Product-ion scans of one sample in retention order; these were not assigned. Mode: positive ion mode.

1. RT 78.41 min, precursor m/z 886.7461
strong (>30%): 184.0313 868.6843
medium (5-30%): 185.1030 186.0846 480.5467 504.4188 505.5369 604.2570 615.9651 629.6258 717.5203 826.5791 827.5487 840.7371 845.3431 850.5599 869.8030 877.6899 878.8032
weak (<5%): 554.0067 821.0137 843.9393

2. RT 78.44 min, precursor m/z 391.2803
strong (>30%): 113.0764 148.9584 279.0817
medium (5-30%): 166.9580 261.1682 373.2601

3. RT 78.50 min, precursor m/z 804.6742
strong (>30%): 184.0326
medium (5-30%): 185.0655 591.5576 744.7627 745.5314 774.9364 786.7494
weak (<5%): 673.1398 768.3792

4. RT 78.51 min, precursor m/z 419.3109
strong (>30%): 149.0214
medium (5-30%): 95.0847 135.0785 205.9589 207.9633 360.8335 361.1671
weak (<5%): 105.8965 115.9940 123.0791 138.0886 140.1696 224.9764 263.1432 265.2392 313.8692 318.9624 340.2685 377.1549 377.7818 415.0486

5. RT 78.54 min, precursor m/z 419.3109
strong (>30%): 127.1482 275.1215 293.1818
medium (5-30%): 148.9857 274.2534 359.0914 361.0358 401.2886 402.2772
weak (<5%): 247.1974 363.2034 378.2548 383.3868

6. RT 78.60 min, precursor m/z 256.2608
strong (>30%): 196.1256 238.2709 239.1640
medium (5-30%): 124.1596 156.1533 179.2056 181.1295 198.1902 199.2122 210.2043 220.2617
weak (<5%): 97.0941 154.1199 182.1869 187.1031 188.0858 211.2155 215.9460 219.1634 221.2778 228.2617

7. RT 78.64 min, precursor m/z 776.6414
strong (>30%): 184.1158 758.5994
medium (5-30%): 185.0170 385.2476 591.5544 594.5834 635.7131 652.6339 686.0065 714.5378 715.5045 733.6748 744.2284 759.5022
weak (<5%): 482.6840 580.6714 616.6293 670.0005 688.7708 718.4254 740.6263 746.0199

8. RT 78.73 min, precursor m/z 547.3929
strong (>30%): 305.1431 435.2648 530.3919
medium (5-30%): 323.1234 417.0380 487.0873 489.2545 529.4019
weak (<5%): 488.2342 538.3741

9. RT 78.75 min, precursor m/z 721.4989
strong (>30%): 183.9768
medium (5-30%): 185.0358 595.4651 661.2905 663.0460 685.6019 702.9161 703.5430
weak (<5%): 397.1525 677.3024 680.6005 704.3936 712.4899

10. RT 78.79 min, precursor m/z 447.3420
strong (>30%): 141.0739 289.0768 307.1428
medium (5-30%): 85.0929 149.0008 387.1758 429.3551 430.3251
weak (<5%): 389.2040

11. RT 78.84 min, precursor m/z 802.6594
strong (>30%): 183.9884
medium (5-30%): 784.6565
weak (<5%): 759.7153

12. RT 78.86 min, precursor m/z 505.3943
strong (>30%): 445.1719 447.1959 487.3148 488.2751 496.7292
medium (5-30%): 183.1318 223.2155 391.3636 403.3809 420.4330 429.2009 443.3572 446.2666 459.3803 460.3959 461.5282 462.2158 463.4309 469.5051 474.5742 488.9991 497.4811

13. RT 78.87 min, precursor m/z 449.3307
strong (>30%): 389.2341 391.0316 431.3942
medium (5-30%): 137.9809 141.1442 179.2328 290.2006 291.2007 294.8382 305.2812 308.9979 337.2301 349.3730 363.2456 369.3046 392.2006 393.2777 403.2740 413.4826 414.5044 432.5050 440.3883

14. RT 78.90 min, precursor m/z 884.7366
strong (>30%): 184.0120
medium (5-30%): 866.9596
weak (<5%): 184.9328 824.5537 825.6625 867.8037

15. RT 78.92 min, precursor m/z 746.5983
strong (>30%): 183.9967
medium (5-30%): 547.3979 605.5726 729.5629
weak (<5%): 703.5242 728.6880

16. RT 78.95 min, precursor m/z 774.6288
strong (>30%): 183.9939
medium (5-30%): 731.5498 756.3771 757.2034
weak (<5%): 510.5597 633.7013 738.6300

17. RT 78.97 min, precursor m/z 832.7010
strong (>30%): 183.9971
medium (5-30%): 185.0845 355.1184 773.6644 814.5259 815.5632
weak (<5%): 186.0977 745.6016 774.7400 796.7743

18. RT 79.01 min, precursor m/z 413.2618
strong (>30%): 301.1652 395.2495
medium (5-30%): 129.0328 255.2206 269.1953 273.2831 313.2936 351.2333 353.0493 354.1733 355.0471 367.2334 371.1017 374.3337 394.3478 396.2746 403.4528 404.2999
weak (<5%): 189.0297 376.9784 378.2122 385.4035

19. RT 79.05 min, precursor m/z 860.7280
strong (>30%): 184.0736 185.0185
medium (5-30%): 186.1658 474.4425 478.3226 504.4438 578.4007 604.1537 710.7676 765.5800 773.7532 775.4846 800.6327 801.7864 816.8015 824.5537 829.9180 842.7061 843.6006
weak (<5%): 615.4935 825.9861 844.3159

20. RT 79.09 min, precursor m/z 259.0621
strong (>30%): 199.1656 241.1469 242.2466
medium (5-30%): 147.1035 154.1157 175.2090 183.1519 185.2115 200.1274 201.0878 203.0475 213.1176 217.1642 223.1232 231.2191
weak (<5%): 59.0792 157.0736 162.1410 171.2133 193.0479 218.1935

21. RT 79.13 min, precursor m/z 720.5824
strong (>30%): 183.9785
medium (5-30%): 660.4259 702.4985 720.5819
weak (<5%): 594.3291 661.9988

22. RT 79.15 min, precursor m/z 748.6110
strong (>30%): 183.9654
medium (5-30%): 184.9737 364.2404 607.6611 729.8230 730.5511 731.5768
weak (<5%): 385.3046 510.3593 563.6484 687.7041 688.6591 690.2168 705.5865 712.5732

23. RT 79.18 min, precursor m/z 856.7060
strong (>30%): 183.9833
weak (<5%): 797.8446 838.8110

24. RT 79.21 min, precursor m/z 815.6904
strong (>30%): 184.0358 797.6116
medium (5-30%): 184.9178 502.0585 512.5625 515.4738 530.2426 545.7100 553.8887 559.2361 574.0391 643.6316 671.6459 701.5083 734.2543 752.3246 755.1150 755.9247 757.1030 772.6183 784.3838 798.5597

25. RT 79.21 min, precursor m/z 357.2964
strong (>30%): 115.0377
medium (5-30%): 95.0842 109.1002 224.9767 273.9759 287.0037 296.9174 314.9228 315.0121 332.9342
weak (<5%): 97.1303 107.0844 116.9658 130.1342 133.0853 135.0795 141.9758 206.9567 283.0261 285.0042 317.0176 339.2639

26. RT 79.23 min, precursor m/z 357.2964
strong (>30%): 115.0305 245.0982 297.1237 339.2872
medium (5-30%): 113.1211 133.0422 227.0879 283.1864 293.1613 298.1500 299.1981 311.2216 312.1486 313.0826 315.0978 329.2639 340.2419 348.7883
weak (<5%): 127.0602 267.2702 269.1246 287.2328

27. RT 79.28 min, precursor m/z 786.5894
strong (>30%): 184.0656
medium (5-30%): 645.6259 726.7059 727.6589 768.6364 769.5491
weak (<5%): 382.2639 392.3531 487.7390 501.4382 581.0201 586.1953 699.5851

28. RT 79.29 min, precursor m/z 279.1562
strong (>30%): 149.0215 219.0371
medium (5-30%): 95.0845 107.0842 109.1000 116.9664 121.0997 123.0789 123.1154 135.1152 137.1300 151.1461 201.0429 205.9716 206.9721 207.9723 218.9046 221.0023 222.9736 237.0004 261.1616 261.2160

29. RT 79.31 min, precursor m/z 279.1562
strong (>30%): 205.1168 218.9768 261.2319
medium (5-30%): 131.1068 149.0023 150.1198 153.1776 159.1644 165.1420 167.0263 181.1950 187.1947 188.1846 193.1163 195.2419 221.1532 233.1336 234.8235 236.9962 243.1859
weak (<5%): 157.1893 179.1619

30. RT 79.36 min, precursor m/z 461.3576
strong (>30%): 149.0216 222.9740
medium (5-30%): 95.0847 109.1001 111.1155 123.0803 123.1152 133.0991 137.9986 161.9975 179.0242 207.9684 223.9750 224.9769 459.1835
weak (<5%): 143.8257 205.9669 208.8769 257.7297 403.2276 438.5128 457.1595

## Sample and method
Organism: Homo sapiens
MS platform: LTQ Orbitrap Velos
Study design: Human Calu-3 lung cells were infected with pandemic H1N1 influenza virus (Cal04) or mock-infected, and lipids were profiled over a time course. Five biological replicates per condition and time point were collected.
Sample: time: 48 h; material: cultured lung cells, lipid extract; method: lipidomics LC-MS/MS, positive mode, C18 column, LTQ Orbitrap Velos; extract: MPLEx chloroform/methanol, organic phase (lipids); strain: Calu-3; treatment: mock infection
Study: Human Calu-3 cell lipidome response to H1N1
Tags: omics, lipidomics, H7N9
